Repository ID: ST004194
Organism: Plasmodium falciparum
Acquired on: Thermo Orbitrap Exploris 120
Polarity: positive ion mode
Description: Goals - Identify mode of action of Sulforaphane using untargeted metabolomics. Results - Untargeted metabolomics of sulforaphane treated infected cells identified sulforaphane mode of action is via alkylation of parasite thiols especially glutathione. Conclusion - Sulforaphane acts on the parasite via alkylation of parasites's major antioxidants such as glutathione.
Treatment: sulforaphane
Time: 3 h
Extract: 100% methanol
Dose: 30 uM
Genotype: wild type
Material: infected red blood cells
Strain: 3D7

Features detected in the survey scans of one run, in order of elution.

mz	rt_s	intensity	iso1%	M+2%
340.246	795	3.0e5	-	-
864.785	795	2.7e5	-	-
72.081	796	1.6e6	6	-
352.755	796	3.6e5	-	-
405.236	797	2.6e5	-	-
362.743	798	1.1e6	-	-
321.700	799	4.3e5	-	-
304.162	801	4.3e5	-	-
465.338	801	2.9e5	-	-
72.081	803	1.5e6	-	-
453.316	804	2.5e5	-	-
352.254	805	1.9e6	-	-
74.096	805	1.8e6	-	-
144.982	805	1.7e6	-	-
146.980	805	8.5e5	-	-
118.086	807	2.3e6	7	-
227.677	807	8.6e5	-	-
405.200	807	2.5e5	-	-
180.105	808	2.4e5	-	-
228.173	812	3.4e5	-	-
473.340	812	2.8e5	-	-
679.550	812	2.6e5	-	-
180.105	812	2.6e5	-	-
75.502	813	1.9e6	-	-
538.163	814	2.7e5	-	-
72.081	816	1.9e6	-	-
144.982	816	1.8e6	-	-
188.115	816	7.5e5	22	-
100.112	816	6.3e5	-	-
627.433	816	4.7e5	-	-
207.124	816	2.7e5	-	-
229.182	817	3.3e5	-	-
340.246	818	7.2e5	42	-
227.168	818	3.9e5	-	-
398.827	819	3.3e5	-	-
375.224	819	2.7e5	-	-
102.128	820	4.4e5	-	-
75.502	821	2.1e6	-	-
227.168	821	4.7e5	-	-
371.265	821	4.1e5	-	-
